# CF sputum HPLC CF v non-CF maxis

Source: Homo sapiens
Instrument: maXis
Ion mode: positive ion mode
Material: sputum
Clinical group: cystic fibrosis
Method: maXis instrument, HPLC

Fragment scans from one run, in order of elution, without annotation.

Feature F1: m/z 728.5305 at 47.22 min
(685.435, 100); (686.438, 42); (184.073, 42); (146.981, 28); (687.443, 17); (545.452, 13); (669.446, 13); (523.467, 6); (339.289, 6); (670.450, 6); (546.457, 4); (362.946, 3); (524.471, 2); (688.444, 2)

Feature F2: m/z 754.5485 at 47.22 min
(361.274, 100); (146.982, 85); (184.073, 63); (754.537, 52); (685.439, 49); (571.473, 48); (695.462, 29); (392.291, 28); (362.278, 26); (697.472, 23); (572.467, 23); (686.442, 20); (339.283, 15); (696.461, 15)

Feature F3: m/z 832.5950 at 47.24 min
(766.574, 100); (773.512, 93); (649.520, 80); (184.071, 52); (650.517, 45); (146.984, 42); (707.485, 29); (774.514, 28); (767.583, 26); (173.077, 25); (489.242, 22); (226.954, 21); (651.511, 21); (627.540, 19)

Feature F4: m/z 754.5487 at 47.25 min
(146.982, 100); (361.272, 83); (184.072, 50); (695.462, 49); (685.435, 41); (686.440, 38); (392.290, 28); (571.471, 25); (696.458, 23); (362.277, 22); (226.948, 20); (549.485, 18); (694.524, 16); (572.471, 14)

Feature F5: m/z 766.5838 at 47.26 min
(184.073, 100); (766.573, 37); (707.498, 35); (146.981, 12); (708.501, 12); (226.952, 10); (561.524, 8); (164.008, 7); (430.915, 6); (362.924, 6); (185.076, 5); (562.521, 4); (709.504, 4); (711.489, 3)

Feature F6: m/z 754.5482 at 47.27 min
(146.981, 100); (361.273, 81); (184.074, 76); (685.432, 49); (695.469, 38); (571.468, 36); (686.439, 29); (362.276, 27); (696.456, 24); (392.290, 24); (549.486, 18); (164.006, 16); (573.484, 15); (203.178, 14)

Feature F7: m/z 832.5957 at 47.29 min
(832.585, 100); (773.510, 63); (649.516, 49); (184.075, 47); (766.571, 42); (430.912, 38); (650.525, 32); (767.578, 26); (146.981, 19); (774.514, 19); (774.572, 17); (226.951, 15); (771.613, 14); (627.542, 14)

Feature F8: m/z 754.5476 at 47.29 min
(146.982, 100); (361.272, 76); (184.073, 66); (685.432, 54); (695.461, 49); (571.470, 39); (686.438, 39); (392.287, 38); (362.277, 32); (696.474, 27); (307.298, 21); (269.221, 21); (549.486, 20); (694.519, 18)

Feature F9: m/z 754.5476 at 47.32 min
(146.982, 100); (361.274, 85); (685.436, 83); (184.073, 75); (695.462, 51); (696.471, 40); (686.443, 35); (571.469, 34); (392.295, 30); (362.275, 28); (697.488, 25); (203.181, 23); (573.492, 21); (363.280, 20)

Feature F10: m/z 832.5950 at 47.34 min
(832.584, 100); (146.980, 47); (773.509, 45); (766.572, 40); (649.517, 36); (173.079, 25); (184.073, 21); (650.529, 20); (226.947, 19); (430.905, 18); (774.518, 18); (362.927, 17); (767.582, 15); (653.551, 14)

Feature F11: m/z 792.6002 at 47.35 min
(184.073, 100); (733.512, 74); (146.980, 37); (734.517, 30); (587.540, 17); (728.519, 17); (735.526, 16); (185.076, 14); (609.521, 14); (362.922, 12); (789.628, 9); (610.524, 7); (124.995, 5); (226.955, 5)

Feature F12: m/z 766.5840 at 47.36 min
(184.073, 100); (707.500, 38); (766.573, 31); (146.981, 20); (226.951, 14); (164.007, 11); (561.521, 10); (708.502, 10); (562.524, 7); (195.003, 6); (430.913, 6); (583.505, 5); (362.930, 4); (108.078, 3)

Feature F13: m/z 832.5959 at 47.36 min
(773.509, 100); (184.072, 83); (650.515, 78); (766.572, 75); (649.515, 62); (767.576, 53); (707.503, 46); (774.519, 40); (651.536, 35); (146.982, 33); (148.980, 24); (708.496, 24); (362.931, 21); (430.912, 21)

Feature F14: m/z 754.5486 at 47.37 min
(146.982, 100); (184.072, 83); (361.274, 72); (685.435, 67); (362.274, 52); (695.458, 50); (686.435, 38); (571.470, 36); (696.464, 29); (573.490, 21); (363.282, 20); (392.290, 19); (164.007, 18); (393.292, 18)

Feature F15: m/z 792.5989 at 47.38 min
(184.073, 100); (792.587, 63); (733.511, 52); (734.514, 26); (146.981, 25); (587.543, 14); (185.077, 13); (609.522, 13); (728.522, 10); (754.536, 8); (430.913, 7); (125.000, 6); (735.519, 6); (226.949, 5)

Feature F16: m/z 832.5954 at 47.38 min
(649.516, 100); (773.511, 82); (146.983, 57); (766.575, 49); (184.073, 35); (774.520, 32); (226.949, 30); (767.573, 27); (775.513, 21); (707.505, 19); (173.079, 18); (768.578, 18); (650.512, 17); (775.574, 16)

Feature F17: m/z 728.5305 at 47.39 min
(685.435, 100); (686.439, 48); (184.073, 37); (146.982, 18); (687.439, 14); (728.521, 12); (545.458, 10); (669.448, 10); (546.455, 5); (670.460, 4); (339.294, 4); (688.446, 3); (523.466, 3); (524.468, 2)

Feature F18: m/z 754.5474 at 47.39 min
(146.983, 100); (361.273, 87); (685.436, 72); (184.074, 44); (695.456, 44); (571.467, 40); (362.277, 26); (686.437, 25); (392.292, 25); (549.483, 21); (696.462, 18); (164.007, 15); (694.513, 15); (697.474, 14)

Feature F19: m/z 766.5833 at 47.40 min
(184.073, 100); (707.498, 30); (146.982, 15); (226.950, 12); (708.499, 12); (195.003, 10); (164.008, 8); (362.929, 7); (709.499, 6); (561.521, 5); (185.077, 4); (583.509, 4); (102.130, 4); (430.910, 4)

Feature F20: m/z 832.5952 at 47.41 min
(773.513, 100); (766.571, 89); (649.518, 77); (184.073, 55); (146.980, 52); (774.513, 48); (173.075, 46); (430.917, 44); (767.576, 36); (707.497, 34); (362.932, 27); (774.576, 27); (775.523, 25); (627.531, 23)

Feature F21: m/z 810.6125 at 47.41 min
(184.074, 100); (146.981, 13); (810.602, 11); (751.528, 6); (185.075, 6); (752.523, 4); (124.999, 2); (627.541, 2); (226.952, 2); (186.077, 2); (792.633, 2); (754.530, 1); (605.550, 1); (741.552, 1)

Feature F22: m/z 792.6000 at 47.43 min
(184.074, 100); (792.590, 61); (733.515, 49); (146.982, 25); (734.521, 13); (609.515, 9); (735.529, 9); (728.521, 8); (186.078, 7); (587.546, 6); (185.075, 6); (164.007, 6); (754.528, 6); (788.613, 6)

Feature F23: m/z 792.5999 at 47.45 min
(184.073, 100); (733.510, 44); (734.518, 29); (146.983, 26); (728.516, 17); (587.542, 13); (185.076, 11); (609.524, 10); (735.525, 9); (588.536, 7); (164.007, 5); (226.953, 5); (737.535, 5); (97.102, 5)

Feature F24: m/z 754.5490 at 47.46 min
(146.982, 100); (361.273, 94); (685.435, 63); (184.073, 55); (686.433, 52); (571.472, 36); (695.464, 28); (164.009, 27); (392.291, 22); (697.474, 22); (362.275, 20); (696.466, 17); (549.486, 15); (226.952, 14)

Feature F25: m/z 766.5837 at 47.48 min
(184.073, 100); (707.499, 34); (146.982, 17); (226.951, 12); (708.506, 10); (164.007, 7); (561.521, 7); (195.003, 6); (562.524, 6); (362.926, 4); (709.499, 4); (430.908, 4); (294.935, 3); (401.242, 3)

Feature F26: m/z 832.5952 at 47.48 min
(832.584, 100); (766.576, 56); (184.071, 44); (773.511, 41); (774.510, 40); (649.521, 34); (767.571, 33); (650.519, 24); (430.912, 23); (362.928, 21); (775.581, 15); (146.983, 15); (526.332, 14); (650.581, 14)

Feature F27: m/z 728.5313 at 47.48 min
(685.435, 100); (686.439, 46); (184.073, 29); (146.982, 14); (687.443, 12); (669.447, 7); (670.453, 5); (545.453, 5); (339.285, 4); (523.470, 4); (688.454, 4); (546.452, 3); (226.951, 2); (185.080, 2)

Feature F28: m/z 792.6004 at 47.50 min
(184.073, 100); (733.512, 44); (792.590, 35); (146.983, 27); (734.518, 20); (728.518, 13); (609.524, 12); (587.539, 11); (735.516, 9); (185.076, 8); (186.074, 5); (226.949, 5); (729.512, 5); (669.438, 5)

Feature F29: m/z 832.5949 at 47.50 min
(773.507, 100); (766.574, 77); (173.076, 57); (649.515, 55); (146.982, 49); (184.074, 41); (774.500, 35); (650.527, 33); (777.540, 30); (707.499, 28); (767.584, 25); (362.923, 24); (226.949, 23); (775.504, 18)

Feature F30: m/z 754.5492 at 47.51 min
(146.982, 100); (361.273, 66); (685.435, 63); (754.540, 60); (695.461, 41); (362.276, 39); (686.437, 30); (392.294, 26); (184.074, 26); (573.488, 20); (571.470, 19); (164.007, 19); (696.465, 17); (697.473, 16)

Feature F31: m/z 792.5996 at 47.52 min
(184.074, 100); (792.590, 49); (733.513, 46); (734.514, 20); (146.982, 18); (728.526, 10); (587.539, 10); (185.076, 9); (735.521, 8); (588.543, 6); (609.514, 4); (198.977, 4); (754.562, 4); (186.078, 4)

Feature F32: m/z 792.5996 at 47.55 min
(184.073, 100); (792.589, 46); (733.514, 43); (734.517, 19); (146.981, 14); (587.547, 13); (728.518, 12); (185.074, 10); (609.520, 8); (735.521, 7); (362.933, 5); (226.956, 5); (729.530, 5); (588.543, 4)

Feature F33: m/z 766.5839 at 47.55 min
(184.073, 100); (707.501, 26); (708.504, 11); (146.982, 11); (226.951, 11); (195.003, 9); (164.008, 7); (561.523, 7); (709.511, 7); (430.915, 6); (185.076, 6); (729.532, 3); (583.511, 3); (102.096, 3)

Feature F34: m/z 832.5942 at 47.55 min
(649.514, 100); (773.509, 65); (184.073, 61); (766.574, 54); (774.510, 42); (650.537, 37); (146.981, 34); (767.577, 34); (173.077, 33); (768.591, 27); (650.522, 21); (685.432, 19); (707.491, 19); (430.917, 18)

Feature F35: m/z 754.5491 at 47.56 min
(146.982, 100); (685.434, 99); (361.272, 87); (184.074, 75); (686.438, 57); (695.461, 54); (362.278, 50); (164.008, 29); (571.466, 28); (573.475, 28); (696.461, 27); (392.291, 23); (572.466, 22); (549.489, 19)

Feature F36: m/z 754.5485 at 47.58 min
(146.981, 100); (754.537, 85); (184.074, 77); (685.434, 73); (361.273, 70); (686.445, 46); (695.463, 42); (571.470, 37); (696.464, 32); (392.294, 31); (164.009, 31); (572.472, 26); (389.299, 22); (687.439, 22)

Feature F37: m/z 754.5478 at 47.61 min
(685.434, 100); (184.073, 81); (361.275, 80); (146.981, 71); (695.464, 49); (362.277, 44); (686.436, 38); (571.464, 37); (697.472, 32); (392.294, 24); (687.447, 22); (164.008, 19); (695.521, 19); (123.105, 17)

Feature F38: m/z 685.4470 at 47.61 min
(685.435, 100); (685.673, 1)

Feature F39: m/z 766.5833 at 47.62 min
(184.073, 100); (707.499, 27); (146.982, 16); (708.501, 13); (226.952, 10); (561.521, 10); (164.008, 9); (195.001, 6); (583.508, 5); (102.128, 4); (185.076, 3); (362.923, 3); (430.912, 3); (108.084, 3)

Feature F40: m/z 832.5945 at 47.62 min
(832.585, 100); (773.508, 56); (766.569, 43); (146.982, 30); (649.512, 25); (774.511, 24); (184.073, 22); (767.587, 18); (173.079, 16); (362.924, 15); (775.506, 12); (226.954, 11); (628.518, 11); (651.503, 11)

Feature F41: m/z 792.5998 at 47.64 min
(184.073, 100); (733.511, 68); (792.588, 54); (734.518, 21); (146.982, 19); (185.077, 14); (728.522, 11); (587.540, 10); (588.545, 10); (735.525, 10); (124.999, 9); (226.946, 6); (609.515, 6); (610.526, 5)

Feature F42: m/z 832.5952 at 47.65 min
(773.512, 100); (766.574, 72); (774.509, 67); (184.073, 59); (146.981, 53); (649.522, 46); (173.078, 44); (767.575, 38); (650.516, 30); (566.878, 29); (768.562, 25); (362.923, 22); (447.897, 22); (775.516, 21)

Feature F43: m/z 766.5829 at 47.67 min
(184.073, 100); (707.497, 37); (226.951, 14); (708.504, 13); (146.981, 10); (164.008, 9); (195.002, 8); (362.928, 5); (561.524, 5); (430.914, 4); (185.080, 4); (562.528, 4); (583.505, 4); (102.128, 3)

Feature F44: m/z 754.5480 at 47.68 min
(685.438, 100); (361.273, 86); (146.981, 78); (686.434, 66); (184.073, 65); (571.467, 47); (392.292, 31); (695.461, 25); (696.478, 21); (362.276, 21); (307.299, 20); (226.947, 19); (164.009, 17); (697.484, 15)

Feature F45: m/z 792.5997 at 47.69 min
(184.073, 100); (792.589, 46); (733.514, 45); (734.514, 15); (185.076, 14); (146.982, 11); (226.948, 10); (610.519, 8); (587.541, 7); (588.540, 6); (609.522, 5); (669.445, 5); (728.514, 5); (198.971, 4)

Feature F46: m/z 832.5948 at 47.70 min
(766.574, 100); (649.517, 88); (773.506, 69); (146.980, 66); (650.520, 42); (774.512, 38); (768.572, 38); (184.072, 35); (767.565, 34); (362.924, 23); (628.536, 23); (173.080, 20); (768.637, 18); (430.918, 17)

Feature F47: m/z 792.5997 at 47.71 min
(184.073, 100); (733.512, 28); (146.982, 23); (734.520, 11); (185.075, 9); (609.519, 7); (728.522, 6); (588.537, 5); (587.542, 5); (766.569, 5); (164.007, 5); (789.608, 4); (788.609, 4); (754.529, 4)

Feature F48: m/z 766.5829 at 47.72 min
(184.073, 100); (766.572, 22); (707.498, 16); (708.499, 13); (146.981, 11); (195.005, 9); (226.950, 9); (164.008, 5); (562.528, 5); (185.077, 5); (709.503, 4); (561.524, 3); (583.510, 3); (362.927, 3)

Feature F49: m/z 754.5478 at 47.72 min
(361.273, 100); (146.981, 96); (685.432, 53); (754.536, 45); (362.275, 44); (686.436, 44); (695.462, 41); (571.463, 33); (572.472, 30); (392.293, 22); (549.487, 20); (184.072, 20); (164.006, 16); (117.068, 15)

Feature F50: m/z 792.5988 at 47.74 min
(184.074, 100); (733.514, 50); (792.588, 48); (734.517, 18); (728.523, 15); (185.075, 12); (146.982, 11); (735.516, 9); (587.539, 9); (754.526, 6); (226.954, 6); (685.428, 5); (610.530, 5); (609.520, 5)

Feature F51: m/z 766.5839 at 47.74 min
(184.073, 100); (707.498, 23); (146.982, 15); (708.500, 12); (226.951, 8); (362.926, 7); (164.009, 6); (561.523, 6); (185.075, 5); (195.004, 5); (709.513, 4); (158.961, 4); (430.915, 4); (583.510, 4)

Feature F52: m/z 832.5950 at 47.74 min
(832.586, 100); (773.511, 35); (146.981, 32); (649.517, 30); (184.073, 29); (173.079, 20); (766.566, 20); (430.921, 16); (226.950, 14); (767.570, 13); (774.523, 11); (777.541, 10); (490.234, 9); (707.496, 8)

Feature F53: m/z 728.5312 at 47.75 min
(685.436, 100); (686.439, 65); (184.074, 21); (687.442, 17); (146.981, 10); (728.525, 7); (669.443, 6); (545.453, 5); (688.450, 4); (339.291, 3); (226.953, 3); (523.469, 2); (546.456, 2); (670.453, 2)

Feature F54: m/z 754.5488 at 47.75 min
(685.435, 100); (361.272, 96); (686.435, 67); (146.982, 67); (184.073, 62); (695.461, 41); (571.472, 38); (613.548, 26); (694.506, 26); (697.476, 25); (573.483, 23); (549.487, 21); (687.442, 20); (572.474, 19)

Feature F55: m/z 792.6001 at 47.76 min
(184.073, 100); (733.514, 35); (146.981, 22); (734.513, 20); (185.077, 12); (728.521, 11); (587.544, 8); (735.527, 6); (179.984, 5); (610.524, 5); (198.972, 4); (186.077, 4); (729.512, 4); (226.950, 3)

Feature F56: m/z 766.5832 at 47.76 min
(184.073, 100); (707.496, 29); (766.577, 19); (708.503, 10); (226.951, 8); (195.002, 8); (362.926, 8); (146.981, 7); (583.509, 6); (709.496, 5); (164.010, 5); (185.079, 5); (561.524, 5); (562.521, 4)

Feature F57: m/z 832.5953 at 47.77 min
(832.587, 100); (773.509, 47); (766.563, 41); (649.513, 33); (184.074, 30); (173.076, 24); (146.981, 20); (650.518, 19); (774.514, 18); (707.491, 16); (117.092, 14); (768.573, 14); (776.580, 12); (767.564, 11)

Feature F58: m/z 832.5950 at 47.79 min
(649.520, 100); (773.511, 99); (766.581, 96); (173.080, 71); (146.982, 63); (184.073, 63); (775.509, 40); (774.590, 38); (774.552, 34); (768.585, 30); (767.582, 29); (777.562, 28); (651.529, 25); (378.898, 24)

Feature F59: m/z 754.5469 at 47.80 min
(184.071, 100); (361.273, 97); (685.436, 96); (146.981, 81); (686.441, 77); (571.470, 52); (695.464, 43); (697.478, 30); (362.277, 27); (392.292, 25); (687.443, 25); (307.304, 23); (164.011, 21); (549.485, 20)

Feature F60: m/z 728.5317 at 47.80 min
(685.435, 100); (686.438, 46); (184.073, 19); (687.441, 18); (146.980, 8); (669.448, 5); (545.452, 3); (688.452, 3); (670.450, 3); (523.470, 2); (546.458, 2); (339.287, 2); (703.436, 1); (524.478, 1)

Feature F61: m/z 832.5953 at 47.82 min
(832.587, 100); (173.082, 69); (773.508, 63); (766.568, 51); (184.073, 37); (649.513, 37); (650.516, 31); (226.951, 22); (146.982, 21); (774.577, 21); (774.501, 21); (767.568, 20); (776.599, 17); (775.521, 14)

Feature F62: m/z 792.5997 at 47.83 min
(184.073, 100); (792.590, 59); (733.511, 38); (146.981, 13); (587.546, 10); (728.521, 9); (226.952, 9); (185.073, 8); (610.521, 8); (734.514, 8); (609.516, 6); (729.526, 6); (186.076, 5); (362.930, 5)

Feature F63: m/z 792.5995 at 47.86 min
(184.074, 100); (792.588, 39); (733.517, 33); (734.519, 20); (146.982, 14); (669.443, 7); (185.076, 6); (226.952, 6); (610.520, 5); (186.079, 5); (735.524, 5); (587.534, 5); (164.011, 4); (728.523, 4)

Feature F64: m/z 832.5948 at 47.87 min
(773.511, 100); (649.521, 66); (766.570, 60); (184.074, 54); (774.512, 43); (146.982, 40); (707.488, 26); (173.077, 24); (650.521, 24); (226.946, 22); (685.446, 22); (768.602, 22); (362.929, 21); (767.585, 21)

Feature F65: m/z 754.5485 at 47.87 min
(685.433, 100); (184.073, 80); (146.982, 78); (361.273, 77); (754.538, 62); (686.441, 48); (695.470, 38); (389.303, 36); (362.276, 29); (549.483, 25); (572.469, 20); (696.463, 20); (307.300, 18); (697.488, 18)

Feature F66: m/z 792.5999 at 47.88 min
(184.073, 100); (733.514, 24); (734.519, 15); (185.078, 14); (146.984, 13); (728.527, 6); (587.545, 6); (735.523, 5); (609.519, 4); (164.004, 4); (430.919, 4); (167.980, 4); (186.076, 4); (588.536, 3)

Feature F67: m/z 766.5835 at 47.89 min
(184.073, 100); (707.499, 34); (146.981, 23); (708.504, 15); (185.077, 12); (195.003, 10); (561.527, 9); (226.951, 9); (164.006, 6); (102.128, 5); (583.500, 4); (124.999, 4); (709.508, 4); (362.927, 4)

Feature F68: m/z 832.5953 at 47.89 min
(832.586, 100); (184.072, 76); (773.513, 75); (649.520, 59); (766.574, 54); (173.078, 44); (774.512, 38); (146.981, 34); (650.524, 28); (768.561, 24); (767.570, 23); (226.948, 19); (775.530, 16); (627.538, 15)

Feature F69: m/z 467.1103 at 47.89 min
(129.990, 100); (244.263, 53); (226.952, 50); (158.961, 45); (399.186, 40)

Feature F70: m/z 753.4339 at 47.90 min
(685.434, 100); (361.272, 98); (146.981, 78); (695.462, 50); (686.440, 44); (571.463, 41); (184.072, 40); (362.279, 35); (392.289, 33); (164.007, 21); (389.300, 18); (549.482, 17); (307.301, 16); (749.528, 16)

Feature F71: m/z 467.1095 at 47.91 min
(130.996, 100); (129.986, 79); (317.234, 71); (399.180, 71); (244.269, 68); (397.198, 68); (329.098, 64)

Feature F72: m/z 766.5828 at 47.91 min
(184.074, 100); (707.499, 26); (708.504, 16); (146.982, 13); (164.009, 12); (226.953, 10); (583.502, 7); (185.076, 7); (362.928, 6); (195.003, 6); (561.526, 5); (102.128, 4); (430.912, 4); (162.955, 4)

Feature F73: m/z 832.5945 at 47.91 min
(832.587, 100); (146.983, 54); (773.507, 50); (649.519, 39); (767.583, 29); (173.076, 28); (226.951, 27); (184.072, 26); (766.578, 25); (627.534, 17); (774.515, 16); (768.560, 15); (768.610, 15); (708.497, 14)

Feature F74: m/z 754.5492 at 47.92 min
(685.436, 100); (361.271, 95); (146.982, 63); (184.073, 44); (686.433, 42); (571.474, 34); (392.291, 28); (203.180, 22); (695.465, 19); (362.275, 17); (570.522, 17); (687.440, 17); (572.472, 16); (697.473, 16)

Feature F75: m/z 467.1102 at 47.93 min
(197.982, 100); (129.986, 52); (425.255, 48); (401.202, 45); (361.018, 43); (399.165, 43); (428.915, 43); (120.971, 39); (158.959, 32)

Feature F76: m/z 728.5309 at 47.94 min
(685.435, 100); (686.438, 45); (184.073, 17); (687.439, 14); (146.982, 8); (669.445, 7); (545.453, 5); (339.286, 3); (688.441, 2); (523.468, 2); (670.450, 2); (546.456, 1); (704.448, 1)

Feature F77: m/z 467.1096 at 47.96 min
(158.963, 100); (399.182, 74); (400.195, 53); (251.115, 51); (402.254, 44); (397.210, 40)

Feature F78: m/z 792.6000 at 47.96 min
(184.074, 100); (733.516, 27); (146.982, 19); (185.078, 14); (734.517, 12); (728.524, 10); (735.515, 6); (729.526, 5); (226.954, 5); (610.528, 4); (788.608, 4); (789.608, 4); (609.516, 4); (307.292, 4)

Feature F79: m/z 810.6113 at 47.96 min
(184.073, 100); (146.980, 12); (185.077, 10); (751.524, 6); (752.527, 3); (627.529, 3); (150.127, 2); (430.917, 2); (186.077, 2); (753.547, 2); (628.538, 2); (755.478, 1); (124.998, 1); (226.955, 1)

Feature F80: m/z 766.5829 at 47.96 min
(184.073, 100); (707.494, 19); (708.496, 14); (146.980, 13); (226.953, 8); (583.502, 7); (108.081, 7); (362.924, 7); (561.522, 6); (195.004, 5); (430.918, 4); (711.495, 3); (164.007, 3); (728.528, 3)

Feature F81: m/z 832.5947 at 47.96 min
(773.511, 100); (649.525, 70); (173.079, 67); (766.568, 65); (184.074, 55); (767.569, 38); (774.520, 38); (430.912, 32); (226.952, 29); (777.536, 29); (775.503, 29); (362.929, 28); (650.515, 25); (627.562, 22)

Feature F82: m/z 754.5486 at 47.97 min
(685.435, 100); (361.272, 52); (146.982, 51); (686.437, 42); (696.470, 33); (571.468, 30); (184.074, 29); (695.461, 26); (687.431, 14); (573.481, 14); (362.277, 13); (307.301, 12); (203.178, 12); (392.291, 12)

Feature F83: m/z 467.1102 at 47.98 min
(158.963, 100); (226.949, 71); (398.202, 55); (452.220, 55); (463.823, 50); (129.990, 47); (399.182, 39)

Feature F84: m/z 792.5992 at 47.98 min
(184.073, 100); (733.511, 43); (146.981, 18); (185.075, 13); (734.518, 10); (728.520, 9); (735.523, 7); (164.009, 6); (587.544, 5); (609.531, 5); (789.619, 4); (226.950, 4); (289.288, 3); (790.608, 3)

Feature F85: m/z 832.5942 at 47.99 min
(832.584, 100); (766.567, 59); (773.504, 59); (184.073, 53); (649.521, 44); (146.982, 40); (173.077, 40); (767.567, 32); (774.503, 30); (226.952, 25); (650.508, 22); (776.592, 16); (269.229, 16); (650.596, 12)

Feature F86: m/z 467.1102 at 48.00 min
(399.182, 100); (129.986, 69); (329.087, 66); (431.320, 59); (197.976, 50)

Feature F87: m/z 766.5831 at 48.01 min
(184.073, 100); (766.575, 30); (707.500, 19); (146.981, 11); (708.504, 11); (226.951, 8); (164.010, 6); (185.075, 5); (561.526, 5); (195.003, 4); (362.932, 3); (584.502, 3); (430.913, 3); (108.082, 3)

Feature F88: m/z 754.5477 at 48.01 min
(685.436, 100); (146.981, 57); (361.273, 52); (184.073, 34); (686.435, 33); (571.467, 20); (695.460, 20); (697.470, 20); (696.459, 15); (549.495, 15); (392.291, 14); (694.513, 14); (362.275, 13); (687.440, 10)

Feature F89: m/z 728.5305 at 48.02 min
(685.435, 100); (686.438, 53); (184.073, 18); (687.445, 14); (146.982, 9); (669.449, 4); (545.455, 4); (728.520, 3); (523.470, 3); (688.445, 2); (670.454, 2); (339.289, 2); (703.445, 2); (524.478, 2)

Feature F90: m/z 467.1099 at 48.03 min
(467.104, 100); (158.969, 9); (399.175, 6); (465.369, 4); (206.937, 4); (228.199, 4); (244.266, 4); (402.259, 4); (226.956, 3); (270.240, 3)

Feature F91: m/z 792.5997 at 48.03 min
(184.073, 100); (792.588, 39); (733.513, 31); (146.981, 23); (185.077, 14); (734.518, 13); (728.518, 8); (587.534, 7); (735.521, 5); (588.548, 5); (226.955, 5); (571.465, 4); (164.009, 4); (788.612, 4)
